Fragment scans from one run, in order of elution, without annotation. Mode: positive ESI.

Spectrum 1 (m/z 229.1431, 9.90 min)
Mass	RelativeIntensity
111.0694	0.067
129.1018	0.356
141.1822	0.049
147.0653	0.456
169.1595	0.016
183.1168	0.034
185.0534	0.031
186.1187	0.015
187.2103	0.032
193.1035	0.105
197.0526	0.049
201.0517	0.031
211.1496	1.000
212.1380	0.019

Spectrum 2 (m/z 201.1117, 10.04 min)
Mass	RelativeIntensity
101.0795	0.034
111.0806	0.255
129.0666	0.868
145.1771	0.021
147.0631	0.064
155.0965	0.073
157.0310	0.042
159.0760	0.079
165.0289	0.044
169.0408	0.100
171.0024	0.026
173.0269	0.111
183.1102	1.000
184.1161	0.020

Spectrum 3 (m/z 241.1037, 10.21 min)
Mass	RelativeIntensity
132.1178	0.170
155.1648	0.112
180.9687	0.148
195.1350	0.123
197.0447	0.232
199.2164	0.138
205.2272	0.220
209.1219	1.000
212.2499	0.101
213.0723	0.439
222.2095	0.250
223.1575	0.804
225.1480	0.126
226.1421	0.161

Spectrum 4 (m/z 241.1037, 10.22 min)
Mass	RelativeIntensity
131.1660	0.124
179.1101	0.190
180.0801	0.289
181.1270	0.260
194.1787	0.237
195.1028	0.296
197.0205	0.253
205.0825	0.109
209.1052	0.684
211.0386	0.123
213.1400	0.248
222.1116	0.351
223.1412	1.000
226.1388	0.099

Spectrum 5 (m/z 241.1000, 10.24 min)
Mass	RelativeIntensity
131.1492	0.069
179.0759	0.368
180.1046	1.000
181.0874	0.472
193.1019	0.140
194.1031	0.695
195.0835	0.371
197.0499	0.256
198.1872	0.060
209.1776	0.242
213.0322	0.092
221.2122	0.109
222.1547	0.833
223.1216	0.641

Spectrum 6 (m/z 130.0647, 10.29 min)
Mass	RelativeIntensity
74.0872	0.562
84.0926	1.000
85.1116	0.107
86.0699	0.099
87.0196	0.323
99.0102	0.064
101.1284	0.034
102.1369	0.257
103.1127	0.161
110.0522	0.022
112.1468	0.234
113.1469	0.192
127.1356	0.010

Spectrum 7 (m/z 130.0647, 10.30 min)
Mass	RelativeIntensity
84.0994	1.000
86.0868	0.129
87.0428	0.378
91.0860	0.040
100.1255	0.010
101.0675	0.023
102.1298	0.290
109.1311	0.020
110.0644	0.018
113.1523	0.064

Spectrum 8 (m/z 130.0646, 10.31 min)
Mass	RelativeIntensity
58.0217	0.030
69.0503	0.012
74.0476	0.569
82.1041	0.013
84.0852	1.000
85.0890	0.085
87.0502	0.273
98.0858	0.096
99.1173	0.059
103.0948	0.144
112.1374	0.189
113.0490	0.067
116.0934	0.011
117.0484	0.012

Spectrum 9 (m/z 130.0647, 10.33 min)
Mass	RelativeIntensity
57.0509	0.033
67.0257	0.013
84.0638	1.000
87.0664	0.303
99.0943	0.024
100.0557	0.025
101.1184	0.033
102.1405	0.186
103.0397	0.061
111.1023	0.012
113.0875	0.115

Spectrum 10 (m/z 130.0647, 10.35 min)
Mass	RelativeIntensity
57.0706	0.012
72.8931	0.017
74.1002	0.524
84.0957	1.000
87.0296	0.424
99.0776	0.036
101.1336	0.038
103.1287	0.056

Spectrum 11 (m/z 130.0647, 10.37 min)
Mass	RelativeIntensity
70.0910	0.051
84.0880	1.000
85.0233	0.120
86.0897	0.084
87.0286	0.303
88.1074	0.109
98.0685	0.116
100.0877	0.020
101.0627	0.047
103.1410	0.052
112.1263	0.233
113.1255	0.160
117.0353	0.022
121.0706	0.029

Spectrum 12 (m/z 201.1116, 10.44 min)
Mass	RelativeIntensity
101.1008	0.034
111.0694	0.262
129.0645	0.870
145.1082	0.033
147.1660	0.061
153.1099	0.014
155.1608	0.027
157.1583	0.018
159.1384	0.039
165.1443	0.028
169.1190	0.064
171.0809	0.016
173.0881	0.049
183.0730	1.000

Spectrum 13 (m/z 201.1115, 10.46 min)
Mass	RelativeIntensity
101.0927	0.030
111.1193	0.280
129.0730	0.898
145.1796	0.029
147.0675	0.066
153.1034	0.022
155.0903	0.026
157.1117	0.015
159.1024	0.036
165.0998	0.029
169.0880	0.056
171.0663	0.021
173.0863	0.064
183.0884	1.000

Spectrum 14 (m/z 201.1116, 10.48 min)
Mass	RelativeIntensity
101.1059	0.047
111.0743	0.268
129.0608	0.856
143.1283	0.017
147.0399	0.079
155.1743	0.031
157.1074	0.026
165.1873	0.031
169.1051	0.051
171.0878	0.016
173.1310	0.061
183.0945	1.000
184.0637	0.024
187.0530	0.014

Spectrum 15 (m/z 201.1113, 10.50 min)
Mass	RelativeIntensity
111.1084	0.217
129.1174	0.907
145.1917	0.035
147.1265	0.081
155.0935	0.019
157.1529	0.020
159.1665	0.059
165.1210	0.023
168.9789	0.047
171.0863	0.020
173.1065	0.054
174.0717	0.016
183.1216	1.000
184.1068	0.020

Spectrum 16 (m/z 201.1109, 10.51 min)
Mass	RelativeIntensity
111.0755	0.264
129.0930	0.847
145.1578	0.024
147.0993	0.083
153.0738	0.017
155.0831	0.036
157.1721	0.030
159.0887	0.042
165.1246	0.016
169.1715	0.042
171.0796	0.015
174.1150	0.020
183.0898	1.000
184.1166	0.014

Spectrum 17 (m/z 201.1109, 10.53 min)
Mass	RelativeIntensity
101.1363	0.038
111.0755	0.234
129.0706	0.844
145.1580	0.037
147.0893	0.060
155.0957	0.029
158.1930	0.016
159.0945	0.052
165.1980	0.022
169.1421	0.056
171.0809	0.017
173.2132	0.074
174.1075	0.021
183.1046	1.000

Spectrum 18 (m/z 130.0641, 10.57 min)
Mass	RelativeIntensity
70.0975	0.071
72.0161	0.032
84.0246	1.000
85.0696	0.148
86.0997	0.101
87.0641	0.267
88.1030	0.179
102.0807	0.430
112.0863	0.197
113.0936	0.215

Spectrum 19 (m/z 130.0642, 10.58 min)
Mass	RelativeIntensity
71.0944	0.027
73.0817	0.018
84.0758	1.000
86.0279	0.149
87.0034	0.208
88.1195	0.223
98.0523	0.066
101.0510	0.044
103.0574	0.098
113.1396	0.106
116.0879	0.021

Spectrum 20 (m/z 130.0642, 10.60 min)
Mass	RelativeIntensity
84.1174	1.000
85.0802	0.067
87.0135	0.224
101.0913	0.035
113.1385	0.061

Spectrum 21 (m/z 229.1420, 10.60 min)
Mass	RelativeIntensity
101.0958	0.036
111.0606	0.089
129.1017	0.366
135.1153	0.022
141.1567	0.034
147.0774	0.549
183.2096	0.024
185.1949	0.039
186.1975	0.024
187.1523	0.082
197.1487	0.073
201.1509	0.056
211.1425	1.000
212.1137	0.053

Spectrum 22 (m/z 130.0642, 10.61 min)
Mass	RelativeIntensity
58.0317	0.029
84.0831	1.000
87.0624	0.265
88.1244	0.145
100.0974	0.031
103.0330	0.087
112.1385	0.316

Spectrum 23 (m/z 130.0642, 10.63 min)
Mass	RelativeIntensity
74.0823	0.385
85.1098	0.586
87.0532	1.000
98.1290	0.309
100.0282	0.157
103.0804	0.151

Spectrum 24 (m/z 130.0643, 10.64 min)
Mass	RelativeIntensity
56.9995	0.015
84.0878	1.000
85.0572	0.102
86.0542	0.123
87.0376	0.207
97.0509	0.031
98.0026	0.069
99.0748	0.051
99.9770	0.021
100.9567	0.018
103.0561	0.023
112.1284	0.123
113.1254	0.112
117.0147	0.014

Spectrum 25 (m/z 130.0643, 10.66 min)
Mass	RelativeIntensity
84.0503	1.000
86.0733	0.213
86.9983	0.225
88.1155	0.128
96.9636	0.020
98.1277	0.127
99.0632	0.063
99.9948	0.062
101.0726	0.032
102.1227	0.353
109.1050	0.024
112.1444	0.157
113.1404	0.161

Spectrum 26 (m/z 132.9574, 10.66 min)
Mass	RelativeIntensity
87.0938	0.068
88.0459	0.080
89.0027	0.745
90.0750	0.026
91.1282	0.042
93.1277	0.051
101.0082	0.561
105.0979	1.000
115.0588	0.017
117.0906	0.014

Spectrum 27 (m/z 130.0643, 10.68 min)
Mass	RelativeIntensity
83.1009	0.013
84.0611	1.000
85.1021	0.135
86.0444	0.127
86.9892	0.371
88.0656	0.219
98.1136	0.044
99.1127	0.079
102.1194	0.320
110.1001	0.011
113.1483	0.177
116.1577	0.013
120.1199	0.011

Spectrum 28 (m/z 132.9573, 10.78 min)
Mass	RelativeIntensity
73.0859	0.014
87.0311	0.076
88.0747	0.038
88.9529	0.704
90.0726	0.032
91.0394	0.037
93.0865	0.041
101.0282	0.517
105.0953	1.000
105.9193	0.013
115.1414	0.018
119.0881	0.014

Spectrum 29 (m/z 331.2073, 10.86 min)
Mass	RelativeIntensity
210.1922	1.000
253.1461	0.128
255.2387	0.086
271.2596	0.223
273.2061	0.201
285.1898	0.146
286.3071	0.065
287.2855	0.129
295.2969	0.154
299.1841	0.199
303.2241	0.069
312.3245	0.115
313.2599	0.524
314.2691	0.233

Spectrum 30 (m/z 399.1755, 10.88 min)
Mass	RelativeIntensity
181.0401	0.042
223.1518	0.226
315.3166	0.069
320.3081	0.032
325.2757	0.037
339.3603	0.037
353.3029	0.051
363.2474	0.077
367.2699	0.074
370.3056	0.029
371.2958	0.035
380.4193	0.135
381.2812	1.000
382.2131	0.047

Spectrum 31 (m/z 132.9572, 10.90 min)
Mass	RelativeIntensity
88.0447	0.019
89.0299	0.597
90.0175	0.017
101.0725	0.487
105.1284	1.000
106.1334	0.017
115.0407	0.022
119.1584	0.018

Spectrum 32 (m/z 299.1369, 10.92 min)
Mass	RelativeIntensity
198.0962	0.064
226.1351	0.084
238.1670	0.068
239.1840	0.152
240.1686	0.194
254.1759	0.194
255.1946	0.122
256.1782	0.077
257.1755	0.144
271.2033	1.000
272.2026	0.113
281.1938	0.090
282.1360	0.182
284.1704	0.261

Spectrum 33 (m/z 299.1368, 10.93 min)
Mass	RelativeIntensity
198.1350	0.064
226.1855	0.126
238.1660	0.067
239.1763	0.164
240.1923	0.214
254.1990	0.181
255.2098	0.151
256.2059	0.062
257.1937	0.151
271.2403	1.000
272.1962	0.114
281.2314	0.089
282.2031	0.172
284.1818	0.271

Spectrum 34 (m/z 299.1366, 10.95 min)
Mass	RelativeIntensity
212.1880	0.084
225.1661	0.077
226.1604	0.143
238.1973	0.070
239.1959	0.191
240.2071	0.238
254.2118	0.140
255.2570	0.182
257.2107	0.185
271.2314	1.000
272.2254	0.137
281.2560	0.115
282.2051	0.180
284.2230	0.242

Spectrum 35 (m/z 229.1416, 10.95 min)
Mass	RelativeIntensity
129.1027	0.308
145.1331	0.031
147.0693	0.454
169.1163	0.105
172.1341	0.035
183.1989	0.048
185.2326	0.030
187.2301	0.101
193.1909	0.102
197.1669	0.128
199.1299	0.028
201.2143	0.071
211.1513	1.000
212.2082	0.057

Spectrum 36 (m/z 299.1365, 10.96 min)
Mass	RelativeIntensity
212.1461	0.079
225.1728	0.093
226.1690	0.165
239.1608	0.181
240.2002	0.237
254.2168	0.148
255.2428	0.218
256.2433	0.083
257.2405	0.201
271.2250	1.000
272.2139	0.134
281.2321	0.124
282.1745	0.125
284.2144	0.287

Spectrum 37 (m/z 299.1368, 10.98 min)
Mass	RelativeIntensity
212.1266	0.096
225.1209	0.085
226.1389	0.206
239.1764	0.255
240.1664	0.286
254.1680	0.126
255.1892	0.247
256.1609	0.088
257.1855	0.252
271.2025	1.000
272.2147	0.147
281.2329	0.180
282.2098	0.130
284.1718	0.293

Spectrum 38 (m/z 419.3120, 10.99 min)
Mass	RelativeIntensity
127.1466	0.412
149.0525	0.218
167.1153	0.029
266.2404	0.088
274.1181	0.031
275.1880	1.000
293.2390	0.385
372.7230	0.026
375.3520	0.027
387.3720	0.063
391.3326	0.080
400.4793	0.038
401.3635	0.230
402.2892	0.061

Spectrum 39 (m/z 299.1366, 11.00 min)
Mass	RelativeIntensity
212.1747	0.107
225.1739	0.116
226.1928	0.190
227.1829	0.098
239.1928	0.255
240.2009	0.309
254.2117	0.114
255.2433	0.322
257.2419	0.310
271.2485	1.000
272.2538	0.114
281.2699	0.244
282.2509	0.151
284.2134	0.283

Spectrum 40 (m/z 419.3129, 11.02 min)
Mass	RelativeIntensity
149.0770	0.200
167.1113	0.031
266.2923	0.047
275.1920	1.000
293.2592	0.414
373.3904	0.029
374.3864	0.028
375.3627	0.048
383.4404	0.041
386.7527	0.029
387.3615	0.072
391.3234	0.050
401.3974	0.210
402.3145	0.050

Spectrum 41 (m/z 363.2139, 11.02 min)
Mass	RelativeIntensity
121.1518	0.116
241.2462	0.086
249.2849	0.084
251.2639	0.068
267.2982	0.291
269.3055	0.148
279.3410	0.084
281.3024	0.152
291.3254	0.173
297.3174	0.221
309.3121	0.586
315.3016	0.077
327.3528	1.000
345.3497	0.553

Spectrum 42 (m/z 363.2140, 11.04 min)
Mass	RelativeIntensity
241.1956	0.082
249.2352	0.084
251.2056	0.090
267.2733	0.262
269.2726	0.158
279.2777	0.078
281.2597	0.154
291.2867	0.183
297.3181	0.238
309.2841	0.626
315.3256	0.073
327.3021	1.000
345.3091	0.601
363.2098	0.084

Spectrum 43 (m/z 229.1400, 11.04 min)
Mass	RelativeIntensity
83.0712	0.051
111.1110	0.076
129.0707	0.355
147.0645	0.448
159.1582	0.040
173.1805	0.040
183.0829	0.043
187.0861	0.083
193.0862	0.122
194.1628	0.049
197.0909	0.126
201.1126	0.078
211.1316	1.000
212.0994	0.052

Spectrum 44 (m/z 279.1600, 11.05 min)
Mass	RelativeIntensity
149.0251	0.838
167.0876	0.081
200.9848	0.251
205.0385	1.000
209.1155	0.087
219.1970	0.071
223.1722	0.132
233.1842	0.081
237.1456	0.136
243.2854	0.162
247.1354	0.091
251.1342	0.159
261.2435	0.760
262.2193	0.111

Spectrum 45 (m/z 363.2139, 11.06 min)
Mass	RelativeIntensity
121.0856	0.115
241.2077	0.086
249.2010	0.092
251.1808	0.078
267.2334	0.278
269.2652	0.139
279.2525	0.091
281.2354	0.154
291.2366	0.174
297.2664	0.220
309.2592	0.621
315.2645	0.067
327.2643	1.000
345.2930	0.626

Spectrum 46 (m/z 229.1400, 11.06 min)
Mass	RelativeIntensity
111.0727	0.088
129.0702	0.358
141.0366	0.036
147.0623	0.373
183.0598	0.040
185.0964	0.036
187.0800	0.101
193.1373	0.078
194.2341	0.050
197.1630	0.073
199.0252	0.034
201.1031	0.075
211.1293	1.000
212.1516	0.044

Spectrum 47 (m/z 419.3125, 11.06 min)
Mass	RelativeIntensity
127.1414	0.396
149.0801	0.209
208.0894	0.047
275.1790	1.000
279.2865	0.033
293.2152	0.393
373.2784	0.054
374.3058	0.047
375.3747	0.055
383.4070	0.046
387.2958	0.066
391.2635	0.135
401.2071	0.366
402.2682	0.130

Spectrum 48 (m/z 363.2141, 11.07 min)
Mass	RelativeIntensity
121.1189	0.099
241.2285	0.075
249.2336	0.072
251.2417	0.076
267.2743	0.246
269.2816	0.137
279.2390	0.065
281.2812	0.140
291.2708	0.161
297.2764	0.198
309.2825	0.533
315.3056	0.070
327.3322	1.000
345.3134	0.520

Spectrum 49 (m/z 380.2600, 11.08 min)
Mass	RelativeIntensity
121.0491	0.046
139.0666	0.127
153.0721	0.040
167.0728	0.475
168.0988	0.020
181.0914	0.090
183.0595	0.036
209.1669	0.169
210.1028	1.000
279.2735	0.495
280.2532	0.670
297.2451	0.033
336.3787	0.030
362.3443	0.043

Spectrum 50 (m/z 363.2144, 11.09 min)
Mass	RelativeIntensity
121.1130	0.114
241.2251	0.079
249.2499	0.090
251.2080	0.081
267.2509	0.267
269.2681	0.158
279.2504	0.087
281.2651	0.158
291.2564	0.164
297.3044	0.232
309.2976	0.627
315.2697	0.072
327.2871	1.000
345.3110	0.565

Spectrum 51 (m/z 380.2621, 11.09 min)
Mass	RelativeIntensity
121.0370	0.029
134.9866	0.023
138.9957	0.080
153.0431	0.050
167.0356	0.236
181.0359	0.099
183.1149	0.016
209.1244	0.221
210.0543	1.000
279.2264	0.206
280.1809	0.295
297.1616	0.014
336.2929	0.019
362.2513	0.020

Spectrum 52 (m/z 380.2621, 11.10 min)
Mass	RelativeIntensity
121.0331	0.024
135.0605	0.020
139.0406	0.066
153.0600	0.051
167.0499	0.162
181.1152	0.097
183.1484	0.012
209.1219	0.205
210.1071	1.000
279.2684	0.132
280.2503	0.193
336.3389	0.020
362.3942	0.013

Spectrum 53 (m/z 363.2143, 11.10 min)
Mass	RelativeIntensity
121.1219	0.102
241.1656	0.057
249.2546	0.086
251.2152	0.067
267.2602	0.296
269.2460	0.143
279.2736	0.086
281.2458	0.153
291.2715	0.174
297.2794	0.189
309.2801	0.572
315.2564	0.071
327.3015	1.000
345.3069	0.543

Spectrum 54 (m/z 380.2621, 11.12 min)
Mass	RelativeIntensity
120.9778	0.024
134.9779	0.024
138.9896	0.065
153.0242	0.048
167.0193	0.138
181.0468	0.101
209.1012	0.235
210.0645	1.000
279.2320	0.097
280.2154	0.137
336.3379	0.027
362.3034	0.013

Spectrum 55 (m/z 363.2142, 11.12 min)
Mass	RelativeIntensity
121.1533	0.105
241.2732	0.106
249.2692	0.065
251.2780	0.092
267.2875	0.276
269.3147	0.164
279.2646	0.080
281.3022	0.161
291.2901	0.162
297.3141	0.234
309.3335	0.610
315.3178	0.073
327.3257	1.000
345.3320	0.568

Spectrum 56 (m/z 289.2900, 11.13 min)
Mass	RelativeIntensity
88.1158	0.253
89.1082	0.038
106.1337	1.000
107.1392	0.123

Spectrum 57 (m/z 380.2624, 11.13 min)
Mass	RelativeIntensity
120.9911	0.020
135.0605	0.021
139.0279	0.046
153.0461	0.055
167.0544	0.107
181.0543	0.106
209.1418	0.220
210.0842	1.000
211.1008	0.012
279.2335	0.051
280.2441	0.089
336.3112	0.023
362.3655	0.015

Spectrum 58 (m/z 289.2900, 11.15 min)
Mass	RelativeIntensity
85.1052	0.015
88.0874	0.264
102.0926	0.022
106.1121	1.000
107.0826	0.140
244.2382	0.018
270.3356	0.200
271.3221	0.148

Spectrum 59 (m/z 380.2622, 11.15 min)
Mass	RelativeIntensity
121.0147	0.018
135.0025	0.024
138.9814	0.044
153.0529	0.053
167.0213	0.088
181.0613	0.108
209.0872	0.227
210.0658	1.000
211.0435	0.021
279.2199	0.037
280.1985	0.060
336.3701	0.024
361.3466	0.014
362.3122	0.020

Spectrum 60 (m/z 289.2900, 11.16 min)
Mass	RelativeIntensity
88.1179	0.279
102.1269	0.050
106.1225	1.000
107.1111	0.121
245.2899	0.012

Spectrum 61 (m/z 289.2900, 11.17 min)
Mass	RelativeIntensity
88.1638	0.198
102.1908	0.091
106.1439	0.534
107.1527	0.024
226.3145	0.015
244.3420	0.071
270.3848	1.000
271.3690	0.130

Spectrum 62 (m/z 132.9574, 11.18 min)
Mass	RelativeIntensity
89.0173	0.639
90.0032	0.026
91.1291	0.048
101.0360	0.492
104.1254	0.011
105.1264	1.000
115.1220	0.017
119.0344	0.019

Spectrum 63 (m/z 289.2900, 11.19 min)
Mass	RelativeIntensity
106.1268	1.000
107.1342	0.096
227.2741	0.013

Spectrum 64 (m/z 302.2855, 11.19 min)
Mass	RelativeIntensity
129.1668	0.024
131.1593	0.051
150.1776	0.039
155.2046	0.047
159.1806	0.029
173.1941	0.126
183.2115	0.214
201.2219	1.000
202.1954	0.356
207.2339	0.039
219.2332	0.040
220.2695	0.036
228.2767	0.093
285.3148	0.684

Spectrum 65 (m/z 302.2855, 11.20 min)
Mass	RelativeIntensity
104.0859	0.126
131.1097	0.047
132.0997	0.369
141.1220	0.038
150.1140	0.031
155.1428	0.040
183.1424	0.205
201.1636	1.000
202.1208	0.343
207.1678	0.041
220.1566	0.039
228.1922	0.094
246.2445	0.165
285.2191	0.676

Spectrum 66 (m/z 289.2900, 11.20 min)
Mass	RelativeIntensity
107.1047	1.000
118.1179	0.151
171.2176	0.053
189.1813	0.072
200.1503	0.043
202.2381	0.086
204.2551	0.046
207.1679	0.042
210.2350	0.067
243.2794	0.204
246.0405	0.079
257.2281	0.108
259.0419	0.065
286.3505	0.049

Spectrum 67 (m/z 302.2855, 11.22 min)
Mass	RelativeIntensity
104.1245	0.135
115.0834	0.036
131.1278	0.062
132.1127	0.411
155.1791	0.051
173.1425	0.139
183.1562	0.218
201.1575	1.000
202.1579	0.420
219.2044	0.037
220.2054	0.040
228.2488	0.097
246.3095	0.165
285.2215	0.474

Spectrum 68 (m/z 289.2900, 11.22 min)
Mass	RelativeIntensity
102.1422	1.000
188.2328	0.014
201.2293	0.025
202.2066	0.054
215.2267	0.015
253.3180	0.014
257.1166	0.012
274.0630	0.010

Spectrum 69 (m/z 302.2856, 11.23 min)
Mass	RelativeIntensity
104.1080	0.189
131.1450	0.132
132.1403	0.583
150.1246	0.048
155.1744	0.056
158.1597	0.074
173.1671	0.133
176.1642	0.047
183.1736	0.222
201.1624	1.000
202.1579	0.401
220.2162	0.048
246.2874	0.177
285.2843	0.315

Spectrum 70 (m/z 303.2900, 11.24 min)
Mass	RelativeIntensity
132.1499	0.954
133.1343	0.063
141.1834	0.049
150.1655	0.077
155.1440	0.057
158.1997	0.137
159.1735	0.054
173.1650	0.146
176.1702	0.111
183.1809	0.238
201.1688	1.000
202.1507	0.533
228.2260	0.098
246.2630	0.181

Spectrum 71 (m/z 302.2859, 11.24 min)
Mass	RelativeIntensity
103.0604	0.095
104.0693	0.262
131.0824	0.203
132.0828	0.821
150.1028	0.059
158.1170	0.111
173.1163	0.150
176.1302	0.093
183.1623	0.246
201.1158	1.000
202.1173	0.420
228.1925	0.113
246.2395	0.180
285.1597	0.219

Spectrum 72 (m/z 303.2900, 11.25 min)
Mass	RelativeIntensity
132.1590	1.000
133.1181	0.081
150.1444	0.079
155.1432	0.043
158.1970	0.163
159.1415	0.044
173.1620	0.118
176.1505	0.127
183.1760	0.201
184.1761	0.043
201.1644	0.789
202.1645	0.447
228.2425	0.077
246.2716	0.134

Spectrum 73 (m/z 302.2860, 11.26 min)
Mass	RelativeIntensity
103.1084	0.131
104.0806	0.355
131.1038	0.253
132.1172	0.907
150.0990	0.071
158.1272	0.167
173.1460	0.119
176.1288	0.114
183.1285	0.224
201.1222	1.000
202.1117	0.453
228.2211	0.098
246.2820	0.182
285.2351	0.140

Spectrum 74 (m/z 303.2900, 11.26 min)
Mass	RelativeIntensity
131.1645	0.271
132.1393	1.000
133.1191	0.084
150.1219	0.075
158.1641	0.163
159.1476	0.045
173.1545	0.095
176.1659	0.121
183.1636	0.158
201.1580	0.667
202.1478	0.384
203.1255	0.044
228.2389	0.068
246.3018	0.118

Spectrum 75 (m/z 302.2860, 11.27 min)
Mass	RelativeIntensity
103.1209	0.134
104.0737	0.345
131.1360	0.303
132.1067	1.000
150.0876	0.081
158.1801	0.181
173.1517	0.111
176.1462	0.137
183.1306	0.224
201.1375	0.944
202.1672	0.419
228.2672	0.073
246.2916	0.181
285.2359	0.102

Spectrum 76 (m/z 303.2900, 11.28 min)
Mass	RelativeIntensity
104.1362	0.364
131.1656	0.285
132.1227	1.000
133.1076	0.108
150.1216	0.076
158.1682	0.164
173.1445	0.073
176.1729	0.116
183.1522	0.128
201.1550	0.557
202.1519	0.390
203.1404	0.046
228.2362	0.060
246.2588	0.099

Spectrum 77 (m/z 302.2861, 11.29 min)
Mass	RelativeIntensity
103.0946	0.139
104.0855	0.334
115.0926	0.038
131.1109	0.253
132.1052	1.000
150.1283	0.077
158.1459	0.146
173.1027	0.083
176.1388	0.107
183.1580	0.168
201.1447	0.785
202.1079	0.353
220.1768	0.051
285.2665	0.045

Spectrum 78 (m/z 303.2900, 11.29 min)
Mass	RelativeIntensity
104.1385	0.361
131.1705	0.269
132.1200	1.000
133.1152	0.115
150.1444	0.086
158.1627	0.170
159.1443	0.052
173.1948	0.074
176.1521	0.124
183.1681	0.104
201.1432	0.458
202.1468	0.331
228.2580	0.047
246.3046	0.083

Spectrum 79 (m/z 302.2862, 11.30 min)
Mass	RelativeIntensity
103.1217	0.143
104.1276	0.341
131.1163	0.285
132.1108	1.000
150.0972	0.081
158.1761	0.156
170.2059	0.035
173.1964	0.086
176.1483	0.122
183.1854	0.160
201.1886	0.704
202.1484	0.311
228.2601	0.074
284.3414	0.040

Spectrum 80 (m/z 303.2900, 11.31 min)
Mass	RelativeIntensity
104.1231	0.358
131.1281	0.284
132.1235	1.000
133.0953	0.112
150.1053	0.084
158.1472	0.169
173.1505	0.070
176.1591	0.127
183.1465	0.114
201.1551	0.473
202.1517	0.344
203.1491	0.051
228.2247	0.046
246.2534	0.081

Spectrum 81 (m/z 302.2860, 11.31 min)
Mass	RelativeIntensity
103.1024	0.137
104.0933	0.349
131.1404	0.252
132.1202	1.000
150.0770	0.084
155.0982	0.039
158.1689	0.143
173.1490	0.096
176.1307	0.130
183.1309	0.148
201.1518	0.710
202.1726	0.312
228.2414	0.071
246.2832	0.119

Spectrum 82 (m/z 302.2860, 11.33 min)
Mass	RelativeIntensity
103.1217	0.155
104.0944	0.355
131.1408	0.266
132.1104	1.000
150.1046	0.101
158.1714	0.168
173.1572	0.121
176.1651	0.127
183.1338	0.168
201.1732	0.798
202.1449	0.413
214.2728	0.058
228.2814	0.096
246.2891	0.154

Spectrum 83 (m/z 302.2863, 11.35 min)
Mass	RelativeIntensity
103.0974	0.147
104.1119	0.321
131.1194	0.261
132.0920	1.000
158.1265	0.151
173.1506	0.127
176.1447	0.117
183.1315	0.206
201.1500	0.917
202.1348	0.449
214.1924	0.109
228.2269	0.095
246.2762	0.173
284.3423	0.137

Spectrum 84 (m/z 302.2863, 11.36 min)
Mass	RelativeIntensity
103.1083	0.136
104.1044	0.317
131.1149	0.251
132.0993	0.904
158.1401	0.141
173.1170	0.130
183.1631	0.218
201.1503	1.000
202.1699	0.497
214.2025	0.107
217.0992	0.116
228.2622	0.106
246.2333	0.190
284.3048	0.102

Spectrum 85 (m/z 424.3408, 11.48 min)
Mass	RelativeIntensity
133.1001	0.209
147.1005	0.239
161.1288	0.348
163.1473	0.203
165.1341	0.267
175.1687	0.383
179.1474	0.290
189.1402	0.342
245.2609	1.000
255.2275	0.225
263.2932	0.696
269.2325	0.242
283.2577	0.212
365.3463	0.275

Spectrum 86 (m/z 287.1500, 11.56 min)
Mass	RelativeIntensity
135.1373	0.210
136.1354	0.019
143.1768	0.011
150.1881	0.020
171.1148	0.017
173.1246	0.056
200.9992	1.000
202.8841	0.016
215.1107	0.017

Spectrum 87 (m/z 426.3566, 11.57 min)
Mass	RelativeIntensity
157.0519	0.120
167.1730	0.078
195.1416	0.075
227.1901	0.108
241.2121	0.144
255.2224	0.205
265.3268	0.471
269.2241	0.290
283.2852	0.344
297.2781	0.296
311.3268	0.283
325.3567	0.100
367.3547	1.000
408.3978	0.081

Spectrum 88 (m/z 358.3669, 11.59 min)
Mass	RelativeIntensity
106.1330	1.000
193.1657	0.072
209.1726	0.072
215.0314	0.091
247.1521	0.066
299.1759	0.265
312.3455	0.536
313.2706	0.248
315.3331	0.191
326.2235	0.280
327.2614	0.176
328.2964	0.097
343.3564	0.077
344.3877	0.100

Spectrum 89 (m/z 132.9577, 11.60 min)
Mass	RelativeIntensity
87.0831	0.082
88.9575	0.870
101.0385	1.000
101.9964	0.014
103.0408	0.010
117.0645	0.010
119.0378	0.027

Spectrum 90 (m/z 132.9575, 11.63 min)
Mass	RelativeIntensity
86.1057	0.057
86.9754	0.067
88.0999	0.067
88.9769	0.808
89.9494	0.023
97.1284	0.017
101.0149	1.000
103.0846	0.014
105.0946	0.313
106.1328	0.011
119.0437	0.029

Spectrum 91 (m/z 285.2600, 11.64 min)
Mass	RelativeIntensity
112.1406	0.014
135.1441	0.095
147.1923	0.028
149.1948	0.083
163.2084	0.044
173.1102	0.022
175.1769	0.084
177.1864	0.015
189.2157	0.136
201.0879	1.000
203.2208	0.125
215.2696	0.056
229.2070	0.042
253.2971	0.015

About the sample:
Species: Homo sapiens
Instrument: LTQ Orbitrap Velos (Thermo Scientific)
Material: maternal plasma
Title: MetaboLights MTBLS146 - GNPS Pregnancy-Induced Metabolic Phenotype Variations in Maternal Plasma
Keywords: Homo sapiens
